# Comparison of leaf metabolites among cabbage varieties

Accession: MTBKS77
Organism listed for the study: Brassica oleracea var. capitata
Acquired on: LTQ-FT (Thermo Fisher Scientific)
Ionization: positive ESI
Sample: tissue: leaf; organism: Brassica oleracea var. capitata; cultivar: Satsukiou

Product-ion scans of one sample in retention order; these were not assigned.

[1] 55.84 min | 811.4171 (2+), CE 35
308.2506: 3
666.1562: 10
666.9454: 5
680.1294: 45
680.9301: 12
722.6404: 10
723.5605: 3
728.1147: 3
736.6827: 100
737.5989: 20
788.2791: 19
789.0099: 4
792.9957: 4
793.7892: 6
801.7418: 5
994.4899: 3
1065.6624: 5
1066.5981: 6
1164.5698: 12
1165.5391: 15
1166.6293: 4
1221.5907: 5
1222.6750: 6

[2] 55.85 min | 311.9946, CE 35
177.1151: 6
179.1207: 3
182.1261: 3
204.0203: 20
205.1530: 3
206.0771: 10
209.2077: 4
210.0949: 5
211.1749: 7
242.0235: 2
245.2469: 6
246.1442: 55
247.1117: 18
248.0901: 31
249.1515: 4
269.0805: 5
269.9326: 52
283.1096: 19
283.9723: 100

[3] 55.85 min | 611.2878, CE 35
174.1944: 2
192.0834: 2
195.1232: 15
196.1483: 8
236.1563: 6
237.2458: 3
337.3679: 2
365.2520: 7
366.2605: 11
367.2777: 4
368.2176: 5
369.1906: 11
370.2970: 2
397.3436: 50
398.2911: 97
399.2989: 22
414.3985: 2
435.2250: 2
436.2787: 7
437.2603: 14
438.3459: 2
448.2704: 46
449.2327: 100
450.2109: 29
577.6196: 3
578.3238: 28
579.3594: 11
592.2429: 2
593.2603: 5

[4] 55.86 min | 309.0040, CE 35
175.1312: 9
176.1340: 5
202.0195: 22
203.0113: 20
208.0842: 3
209.1062: 11
210.0497: 10
217.0771: 3
237.9592: 2
244.0666: 48
245.0899: 90
246.0910: 12
265.9700: 25
267.0698: 37
280.0023: 48
280.9689: 100

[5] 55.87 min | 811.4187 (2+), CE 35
308.2273: 3
665.9217: 8
666.5760: 5
671.4258: 2
680.1063: 43
680.9766: 9
722.5823: 11
723.5362: 2
727.7836: 4
736.6089: 100
737.4119: 18
787.8841: 10
788.6228: 12
793.1647: 7
794.1501: 5
801.7655: 5
994.4372: 3
1065.5137: 6
1066.5581: 4
1164.5472: 16
1165.6000: 8
1166.6101: 3
1221.6067: 8
1222.6537: 4

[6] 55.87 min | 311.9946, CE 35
177.0687: 7
179.0600: 3
181.9557: 3
203.1499: 3
203.9988: 20
205.0522: 3
206.0950: 9
208.2172: 2
209.0349: 4
210.0789: 8
211.1519: 5
218.0480: 3
227.0755: 3
242.0549: 3
245.0561: 7
246.1177: 66
247.1281: 23
248.0901: 37
249.2091: 4
269.0546: 7
269.9424: 57
281.9725: 2
283.1694: 25
284.0394: 100

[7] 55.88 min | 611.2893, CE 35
195.0484: 16
196.1234: 6
224.1910: 2
236.1492: 5
237.2429: 3
365.2332: 5
366.1854: 11
367.2513: 3
368.2394: 7
369.2692: 9
397.2580: 42
398.2372: 93
399.2751: 18
414.2743: 2
435.3785: 4
436.1716: 8
437.1908: 13
438.2935: 3
448.2198: 43
449.2593: 100
450.2794: 23
578.3152: 31
579.3819: 8
592.2789: 3
593.2805: 6

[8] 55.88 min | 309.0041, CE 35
175.0665: 7
176.0280: 5
180.1463: 3
181.1587: 3
202.0052: 20
203.0721: 26
208.1808: 3
209.1387: 13
210.1935: 10
223.0297: 2
237.9518: 3
244.0745: 36
245.0780: 97
246.1330: 15
265.9979: 22
267.0417: 36
280.0927: 39
281.0548: 100

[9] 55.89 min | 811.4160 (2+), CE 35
666.2181: 14
680.0913: 44
680.8647: 15
722.6125: 10
723.4501: 4
727.6540: 3
736.6205: 100
737.4953: 24
780.4163: 2
788.1292: 15
788.8858: 7
793.1841: 7
801.7786: 6
994.5540: 4
995.5394: 3
1065.4613: 4
1066.4355: 5
1067.4015: 2
1164.5398: 12
1165.5321: 13
1166.5858: 4
1221.6289: 6
1222.6080: 4
1223.6960: 2

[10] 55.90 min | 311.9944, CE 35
177.0017: 7
179.0619: 3
204.0392: 20
205.0622: 4
206.1008: 10
208.1510: 2
209.1942: 4
210.2304: 6
211.1260: 5
242.0926: 3
245.1069: 3
246.1014: 67
247.1238: 15
248.0443: 29
249.0963: 4
269.8685: 59
281.9911: 2
283.2499: 16
284.1147: 100

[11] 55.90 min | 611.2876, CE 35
195.1845: 14
196.1053: 6
236.1628: 7
237.2039: 5
337.3259: 2
349.2289: 2
365.2529: 6
366.2712: 11
367.2789: 5
368.2971: 6
369.2641: 7
381.1942: 2
397.2598: 43
398.2892: 95
399.2407: 24
435.2289: 3
436.2453: 6
437.2040: 12
438.2595: 4
448.2132: 45
449.2279: 100
450.3036: 26
578.2661: 31
579.3016: 12
592.3655: 3
593.3092: 5

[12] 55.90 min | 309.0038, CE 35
175.0368: 8
176.1253: 5
180.2233: 3
181.1884: 3
201.9800: 25
203.0845: 18
209.1313: 10
210.2128: 7
216.0871: 2
238.0354: 2
244.0710: 54
245.0568: 88
246.0704: 11
265.9557: 22
266.9852: 35
280.0748: 58
281.0404: 100

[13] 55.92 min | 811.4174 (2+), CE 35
666.1575: 11
666.9763: 2
680.1063: 48
681.1500: 9
722.6868: 13
723.4408: 4
727.6808: 3
728.3791: 3
736.6310: 100
737.4480: 19
788.1684: 17
788.9031: 5
793.0936: 7
794.1005: 7
801.8022: 6
994.4986: 5
995.5010: 3
1065.5459: 10
1066.5610: 4
1164.5231: 15
1165.5764: 13
1166.7297: 3
1221.6211: 7
1222.6202: 6
1223.6333: 2
1358.7859: 2

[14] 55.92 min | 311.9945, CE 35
177.0432: 7
179.0276: 3
182.2276: 2
204.1389: 20
205.1241: 3
205.9876: 11
208.0513: 2
209.0282: 4
210.0996: 5
211.1685: 6
227.0012: 2
242.0424: 2
244.0665: 2
245.2576: 5
246.0807: 55
247.0916: 16
248.0631: 30
249.1812: 5
267.9534: 2
269.2372: 7
269.9283: 54
282.2159: 2
283.1994: 18
284.0356: 100

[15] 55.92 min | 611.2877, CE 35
174.2259: 3
175.2136: 3
195.0909: 15
196.1938: 7
197.2545: 2
236.1832: 8
237.2739: 5
337.3088: 3
349.3547: 2
354.2711: 2
365.2145: 5
366.2684: 10
367.2441: 5
368.2674: 7
369.1828: 11
370.2845: 2
397.2383: 41
398.2560: 92
399.2752: 22
413.3683: 2
414.3757: 3
435.2779: 4
436.1766: 6
437.1937: 14
438.2446: 4
448.1779: 41
449.2317: 100
450.2142: 31
578.2597: 29
579.3562: 11
592.3775: 3
593.3159: 5

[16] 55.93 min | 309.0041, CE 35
174.9879: 11
176.0418: 7
180.1092: 3
181.0800: 2
202.0696: 22
203.0885: 17
208.0980: 4
209.0912: 12
210.1443: 12
216.1426: 3
238.0464: 2
239.0040: 2
244.0848: 42
245.0648: 99
246.0915: 15
265.9870: 26
266.9441: 44
280.0096: 50
281.0020: 100

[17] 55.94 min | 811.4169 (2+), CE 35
308.3095: 3
456.0932: 3
665.7813: 5
666.5718: 9
680.2094: 45
680.9797: 14
722.8242: 13
723.4683: 3
727.8503: 5
728.8376: 4
736.8325: 100
737.5987: 24
788.2690: 15
789.1462: 7
793.3278: 4
794.2024: 8
802.1387: 4
994.7167: 4
995.6697: 3
1065.5120: 3
1066.5095: 6
1067.5496: 2
1164.7808: 8
1165.6375: 16
1166.7297: 4
1221.6909: 3
1222.6393: 8

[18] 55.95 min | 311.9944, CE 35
176.9511: 6
178.9918: 4
182.2327: 3
203.9286: 21
204.9889: 2
205.9885: 8
208.0935: 2
209.0897: 4
210.1306: 5
211.1691: 7
242.0638: 3
245.1685: 5
246.0322: 58
247.0778: 17
248.0466: 32
249.1122: 4
269.2823: 7
270.0901: 47
282.0783: 3
283.0220: 14
284.0083: 100

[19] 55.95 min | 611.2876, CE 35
174.1911: 3
192.1287: 4
195.1756: 13
196.0940: 7
236.2149: 8
237.1557: 4
337.2097: 3
353.9683: 2
365.2975: 6
366.2338: 7
367.2055: 5
368.1680: 7
369.2207: 11
370.0820: 3
397.2599: 51
398.2961: 98
399.2541: 29
405.2848: 2
415.3200: 2
435.1276: 4
436.1912: 10
437.2592: 14
438.2825: 4
448.2634: 47
449.2502: 100
450.3181: 48
578.3264: 39
579.3169: 17
592.3413: 4
593.2384: 5

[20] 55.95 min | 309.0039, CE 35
175.0614: 10
176.0969: 5
180.0876: 3
181.1326: 3
202.0110: 26
203.0016: 22
208.1384: 6
209.0936: 12
210.1880: 9
216.0834: 2
222.9614: 3
237.9747: 2
239.0636: 2
244.0349: 57
245.0301: 93
246.0377: 12
265.9579: 24
267.0603: 27
280.0534: 61
281.0554: 100

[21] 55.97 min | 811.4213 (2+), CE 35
308.3050: 2
666.0994: 13
667.0238: 3
680.0950: 47
680.9432: 10
722.7211: 13
723.5822: 2
727.7300: 4
736.6260: 100
737.4483: 17
788.2066: 23
789.3183: 3
793.3038: 7
794.1575: 4
801.7352: 8
994.4380: 4
995.4241: 2
1065.4832: 7
1066.5270: 6
1164.5376: 16
1165.5646: 10
1166.5378: 4
1221.6481: 6
1222.6384: 5

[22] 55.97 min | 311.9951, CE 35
177.0974: 8
179.0916: 3
182.0711: 2
203.9977: 21
206.0670: 11
208.1909: 3
209.1764: 4
210.1555: 6
211.0640: 8
226.9199: 2
242.0385: 4
244.1365: 3
245.9982: 67
247.1307: 20
248.1139: 35
249.0951: 4
268.9996: 5
270.0591: 62
282.0287: 3
283.2596: 26
284.0009: 100

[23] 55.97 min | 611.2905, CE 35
195.1171: 14
196.1786: 7
236.2446: 6
237.1454: 5
337.2907: 2
365.2227: 7
366.2273: 14
367.3934: 3
368.3063: 5
369.2878: 11
381.3116: 2
397.2867: 44
398.3107: 91
399.2789: 17
405.2689: 2
434.1871: 2
435.1233: 4
436.2589: 7
437.2173: 11
438.2983: 3
448.3502: 53
449.3002: 100
450.2307: 24
578.2393: 29
579.2932: 9
592.3211: 5
593.2974: 4

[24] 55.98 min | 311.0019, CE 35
177.1087: 5
177.9290: 3
202.0146: 6
202.9697: 9
204.0317: 11
205.0705: 13
208.0719: 2
209.0470: 11
210.0281: 7
211.1345: 4
212.1246: 3
244.2063: 12
245.0959: 28
246.1086: 27
247.0830: 58
248.0485: 7
267.9207: 19
268.9417: 40
281.9878: 35
283.0652: 100

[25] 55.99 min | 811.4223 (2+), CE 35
308.3041: 3
665.8525: 6
666.5800: 7
680.1180: 43
680.9894: 8
722.6486: 9
723.5364: 3
727.6127: 4
728.4354: 2
736.6548: 100
737.5239: 15
788.1647: 15
789.0606: 4
793.6744: 6
801.7980: 5
994.4641: 3
1065.5076: 8
1066.5193: 4
1164.5562: 15
1165.6056: 11
1166.6110: 3
1221.6609: 6
1222.6172: 4
1223.5654: 2

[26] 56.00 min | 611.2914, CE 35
195.0754: 12
196.1241: 8
224.1322: 2
236.1732: 4
237.1938: 4
337.3096: 2
365.2965: 7
366.2426: 12
367.2318: 3
368.3049: 6
369.2835: 9
381.2635: 2
397.3017: 40
398.3054: 88
399.2654: 21
435.1839: 3
436.1952: 6
437.2396: 13
438.2297: 3
448.2951: 38
449.2463: 100
450.3254: 20
561.2819: 2
578.2910: 28
579.3201: 10
592.2569: 3
593.2686: 5

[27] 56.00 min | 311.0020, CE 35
175.1287: 3
175.9798: 2
176.9277: 2
178.0128: 4
202.0183: 3
203.0544: 9
204.0229: 10
205.0509: 13
209.1305: 7
210.1811: 6
211.1053: 3
212.1004: 5
226.1644: 2
244.1498: 7
245.0840: 31
246.1220: 16
247.0497: 62
248.0365: 9
267.9185: 18
268.9235: 49
282.1334: 20
282.9934: 100

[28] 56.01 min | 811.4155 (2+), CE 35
308.3005: 3
666.2128: 13
667.1233: 4
680.1750: 49
680.9692: 12
722.8661: 16
723.5862: 3
727.7491: 4
728.5484: 4
736.7103: 100
737.4010: 23
738.0933: 5
788.3052: 14
789.0578: 7
793.3209: 3
793.9278: 8
802.1033: 4
994.5430: 2
995.6143: 3
1065.6086: 6
1066.5192: 7
1164.6647: 11
1165.6047: 14
1166.5187: 5
1221.5535: 5
1222.4734: 3
1223.5420: 3

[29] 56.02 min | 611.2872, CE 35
174.2054: 2
195.1208: 13
196.1674: 6
224.1187: 2
236.2274: 6
237.2009: 3
337.2552: 2
365.2804: 6
366.2818: 12
367.2480: 4
368.3201: 6
369.2863: 9
397.3192: 44
398.3120: 94
399.3395: 15
435.2471: 3
436.2366: 6
437.2122: 12
448.2616: 41
449.2439: 100
450.2064: 17
578.2769: 33
579.2841: 7
592.2726: 3
593.3314: 5

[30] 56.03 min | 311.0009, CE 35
176.0773: 3
177.0578: 5
178.0548: 3
202.0988: 6
203.1788: 9
204.0962: 10
205.1006: 17
209.1438: 8
210.0982: 7
211.1490: 5
212.1715: 3
241.0876: 2
244.2350: 8
245.0708: 27
246.0684: 25
247.0695: 66
248.0725: 7
267.9036: 19
268.9299: 44
282.0084: 31
283.0532: 100

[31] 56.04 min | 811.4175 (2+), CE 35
308.2227: 2
538.1794: 2
666.1398: 17
667.0355: 2
680.1397: 63
680.9493: 13
714.0799: 2
722.7381: 18
723.5562: 7
727.4407: 4
728.2534: 4
736.3427: 52
737.0370: 100
737.8943: 3
780.4890: 3
788.2365: 21
788.9661: 7
793.6641: 11
794.7757: 2
801.6609: 5
994.5437: 4
995.4512: 4
1065.5420: 7
1066.4609: 9
1067.4578: 2
1164.5702: 15
1165.5868: 15
1166.5973: 4
1221.6201: 6
1222.5581: 8
1223.7175: 2

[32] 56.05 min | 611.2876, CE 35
174.1972: 2
195.0906: 15
196.1972: 7
224.0895: 2
236.1864: 5
237.1621: 4
365.1701: 6
366.2070: 13
367.1733: 3
368.2352: 6
369.2548: 13
397.2298: 45
398.2928: 100
399.3381: 19
414.3800: 2
435.3211: 3
436.1881: 8
437.1872: 14
438.2708: 3
448.1880: 42
449.2100: 98
450.2189: 17
578.2571: 32
579.3621: 9
592.2823: 3
593.3043: 5

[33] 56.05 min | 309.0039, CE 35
174.9961: 7
176.0743: 5
180.1010: 2
181.0176: 4
202.0583: 21
203.0876: 20
208.1914: 3
209.1093: 9
210.1894: 8
238.1632: 2
244.1092: 34
245.0873: 99
246.1685: 14
265.9480: 21
266.9265: 40
280.0832: 42
281.0472: 100

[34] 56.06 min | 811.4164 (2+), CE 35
308.1403: 3
439.2285: 2
666.2773: 16
680.1347: 48
681.0211: 12
722.7085: 13
723.5688: 3
727.7711: 5
736.6563: 100
737.4926: 24
788.2307: 18
788.9584: 6
793.6122: 9
801.8465: 3
994.4260: 3
995.5291: 3
1065.5371: 6
1066.5876: 5
1067.5608: 2
1164.5186: 13
1165.5800: 17
1166.6014: 3
1221.6230: 6
1222.6123: 5
1223.6399: 3

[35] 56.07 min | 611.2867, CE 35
174.1545: 3
195.0974: 12
196.1079: 6
236.1849: 5
237.2743: 4
337.2004: 2
365.2856: 6
366.2315: 11
367.2826: 5
368.2511: 6
369.2158: 9
381.3290: 2
397.2520: 40
398.2637: 92
399.2385: 19
414.2770: 2
434.3293: 2
435.2498: 2
436.2190: 6
437.1963: 13
438.2026: 2
448.1860: 43
449.2054: 100
450.1862: 21
578.2443: 30
579.2700: 9
592.2913: 4
593.2892: 5

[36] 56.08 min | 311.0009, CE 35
177.0356: 6
177.9692: 4
181.0715: 3
201.9623: 4
202.9286: 9
203.9676: 12
205.0771: 12
209.1812: 6
210.1525: 9
211.1031: 4
212.2209: 4
225.9892: 2
244.0871: 11
245.0931: 22
246.1126: 29
247.0755: 60
248.1346: 9
267.9319: 20
268.9804: 41
282.0232: 37
282.9987: 100

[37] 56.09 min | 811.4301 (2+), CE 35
308.2050: 3
456.2224: 2
665.9091: 8
666.5245: 9
671.3494: 2
679.8370: 24
680.5466: 34
722.2972: 8
723.1276: 7
727.8188: 5
728.6479: 2
736.6063: 100
737.4683: 20
787.8693: 12
788.5674: 14
793.2703: 9
794.0729: 4
801.7678: 6
994.5198: 3
995.4917: 2
1065.4407: 7
1066.4946: 5
1164.6521: 19
1165.5902: 10
1166.5743: 4
1221.6348: 7
1222.6074: 7

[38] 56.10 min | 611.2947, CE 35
195.1413: 13
196.1199: 6
224.2263: 3
236.2200: 5
237.2637: 4
365.2795: 5
366.2357: 12
367.2072: 3
368.2701: 6
369.2209: 10
370.2784: 2
381.1902: 2
397.2870: 41
398.2684: 90
399.2710: 20
435.1710: 3
436.1481: 7
437.2120: 15
438.2799: 2
448.2512: 42
449.2263: 100
450.3408: 24
578.2849: 33
579.4296: 8
592.2404: 2
593.2015: 5

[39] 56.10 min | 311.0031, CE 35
176.1509: 3
177.0931: 2
178.1050: 3
202.0837: 4
203.0489: 8
204.0229: 8
205.0282: 14
209.1747: 4
210.1757: 6
211.1017: 3
212.2579: 4
241.1315: 2
244.1431: 6
245.0833: 26
246.0800: 17
247.0556: 57
248.1607: 8
267.8973: 15
268.9470: 40
282.1708: 19
283.0485: 100

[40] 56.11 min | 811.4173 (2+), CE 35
456.2375: 2
538.3796: 3
665.8243: 4
666.4510: 10
667.1199: 3
680.1535: 47
681.0072: 13
722.7308: 12
723.6161: 4
728.1210: 5
736.7121: 100
737.4308: 16
738.0741: 2
788.2600: 20
788.9997: 4
793.5883: 11
801.7732: 4
994.3950: 3
995.4729: 3
1065.4506: 5
1066.6101: 5
1164.5415: 13
1165.6080: 15
1166.5945: 4
1221.6556: 4
1222.6824: 6
